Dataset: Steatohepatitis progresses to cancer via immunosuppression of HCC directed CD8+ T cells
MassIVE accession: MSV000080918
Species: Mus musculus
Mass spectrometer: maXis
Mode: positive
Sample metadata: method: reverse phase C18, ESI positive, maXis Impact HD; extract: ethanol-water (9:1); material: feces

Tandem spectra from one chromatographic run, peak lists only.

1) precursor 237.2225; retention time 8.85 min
{"m_z": [81.0705, 83.0881, 91.0533, 95.0823, 107.0868, 109.1079, 111.0866, 123.1148, 135.1152, 149.0627, 158.8803, 169.9303, 206.0248, 218.1624, 219.2067, 237.2259], "height": [141, 93, 93, 148, 104, 156, 152, 119, 137, 115, 126, 89, 93, 119, 330, 1000]}

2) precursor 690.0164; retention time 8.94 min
{"m_z": [95.0854, 193.1170, 230.1332, 311.1920, 329.2078, 332.0751, 332.2336, 337.1993, 339.2617, 348.2443, 348.7463, 351.6693, 361.2545, 361.7511, 362.2608, 363.2466, 374.2583, 377.2682, 409.2255, 500.8078, 509.8384, 512.3677, 512.7085, 525.3857, 525.8828, 526.3953, 571.9468, 686.4307], "height": [116, 131, 205, 135, 162, 124, 120, 139, 124, 347, 266, 282, 680, 293, 317, 120, 220, 197, 131, 143, 178, 162, 154, 1000, 699, 166, 120, 147]}

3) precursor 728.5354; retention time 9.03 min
{"m_z": [131.0044, 149.0118, 167.0237, 197.1216, 206.1264, 223.0492, 243.1425, 263.2353, 319.1929, 337.2042, 337.2745, 338.2062, 355.2156, 374.2142, 374.2589, 374.7614, 375.2616, 375.7646, 376.2614, 376.7553, 377.2679, 378.2705, 393.2221, 551.3975, 551.8270, 551.8989, 552.3980, 552.8954], "height": [30, 47, 26, 41, 82, 41, 148, 21, 36, 134, 27, 56, 23, 28, 1000, 382, 106, 21, 21, 38, 602, 187, 24, 389, 23, 344, 119, 29]}

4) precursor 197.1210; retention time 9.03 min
{"m_z": [82.0748, 95.0897, 107.0897, 112.9860, 131.0029, 134.9949, 135.1187, 149.0130, 154.1349, 160.0730, 167.0234, 174.0973, 185.0380, 197.1212], "height": [135, 126, 140, 153, 428, 113, 95, 937, 90, 122, 1000, 59, 95, 113]}

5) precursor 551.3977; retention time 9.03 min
{"m_z": [89.0593, 112.0264, 116.0360, 131.0037, 149.0135, 167.0228, 197.1216, 206.1223, 223.0513, 243.1437, 245.2294, 263.2364, 337.2020, 338.2154, 354.4259, 355.2152, 374.2572, 374.7625, 375.2603, 375.7641, 376.2582, 386.7636, 394.2403, 551.3919], "height": [30, 26, 26, 32, 38, 105, 45, 34, 58, 107, 24, 62, 91, 31, 26, 60, 1000, 314, 88, 71, 46, 26, 25, 38]}

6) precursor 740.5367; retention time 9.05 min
{"m_z": [131.0033, 149.0116, 209.1206, 218.1284, 243.1463, 255.1440, 264.2386, 335.1652, 337.2066, 337.2809, 343.1906, 355.2171, 361.2068, 374.2597, 374.7610, 375.2586, 382.2501, 382.7484, 383.2469, 383.7472, 386.2598, 386.7604, 387.2592, 551.3982, 551.8969, 563.3960, 563.8999, 564.4031], "height": [69, 48, 197, 51, 51, 47, 34, 44, 179, 50, 38, 54, 39, 360, 103, 45, 48, 58, 61, 43, 1000, 417, 180, 76, 47, 460, 216, 146]}

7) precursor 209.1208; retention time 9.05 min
{"m_z": [91.0560, 105.0700, 130.9997, 133.1002, 149.0122, 150.0090, 150.0650, 151.0459, 166.0951, 167.0019, 167.0265, 168.0671, 172.1050, 181.0999, 185.0267, 200.1162, 209.1203], "height": [159, 125, 212, 120, 370, 130, 216, 101, 106, 188, 399, 58, 91, 130, 125, 173, 1000]}

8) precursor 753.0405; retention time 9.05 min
{"m_z": [149.0132, 209.1204, 218.1226, 221.1195, 263.2357, 337.2049, 337.2757, 343.1945, 361.2021, 374.2574, 374.7577, 377.2646, 386.2587, 386.7607, 387.2640, 398.2573, 398.7574, 399.2613, 399.7545, 401.2659, 402.2697, 563.3946, 563.8938, 564.4013, 575.3967, 575.9029, 576.4008, 576.9067], "height": [63, 288, 84, 93, 86, 130, 68, 125, 99, 131, 66, 119, 1000, 508, 72, 841, 486, 81, 70, 526, 106, 177, 216, 164, 809, 501, 222, 63]}

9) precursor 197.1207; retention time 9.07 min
{"m_z": [77.0422, 79.0494, 81.0684, 82.0717, 83.0830, 84.0869, 91.0520, 95.0791, 97.0572, 107.0930, 112.0278, 112.9881, 119.0845, 122.1047, 123.1190, 131.0011, 135.1218, 137.0957, 137.1343, 149.0126, 150.0987, 151.1129, 167.0219, 175.1586, 181.1190, 185.0355, 190.0265, 197.1192], "height": [128, 108, 170, 181, 125, 83, 101, 83, 90, 160, 90, 118, 83, 76, 146, 618, 69, 115, 76, 1000, 115, 174, 715, 160, 62, 212, 66, 615]}

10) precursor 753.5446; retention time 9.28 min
{"m_z": [81.0695, 131.0022, 135.0117, 149.0128, 206.1278, 222.1284, 263.2340, 337.2030, 337.2789, 338.2087, 369.2114, 374.2607, 374.7621, 375.2552, 393.2309, 397.2959, 399.2661, 399.7684, 400.2690, 551.4045, 551.9015, 576.4053, 576.9086, 577.4051, 577.9092, 733.5004, 734.5050, 751.5103], "height": [40, 51, 116, 86, 70, 274, 67, 93, 49, 32, 99, 287, 147, 41, 40, 39, 1000, 520, 181, 62, 41, 603, 453, 183, 100, 176, 100, 47]}

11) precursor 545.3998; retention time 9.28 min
{"m_z": [123.0808, 131.0045, 196.8717, 197.1239, 206.1238, 207.1710, 237.1472, 243.1519, 263.2329, 296.1306, 319.1978, 325.1987, 337.2085, 337.2813, 338.2121, 343.2180, 355.2159, 366.2698, 366.7717, 367.2736, 368.1465, 368.2596, 368.7605, 370.2545, 374.2567, 374.7616, 375.2636, 545.3926], "height": [70, 134, 62, 107, 70, 59, 80, 77, 79, 67, 89, 70, 224, 69, 62, 90, 72, 114, 107, 77, 65, 1000, 281, 62, 727, 347, 80, 429]}

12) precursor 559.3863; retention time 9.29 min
{"m_z": [95.0829, 147.0746, 152.0626, 167.1396, 171.1436, 181.0258, 245.2236, 263.2362, 283.0588, 335.1676, 336.1681, 337.2782, 338.2795, 352.1879, 353.1801, 353.2667, 376.1898, 382.2462, 382.7458, 383.2544, 384.2386, 409.1383, 409.2042, 410.2011, 411.2101, 413.1942, 557.3900, 559.3912], "height": [205, 141, 161, 149, 177, 137, 269, 759, 161, 1000, 261, 237, 201, 161, 325, 181, 137, 474, 321, 137, 542, 193, 703, 313, 289, 177, 241, 293]}
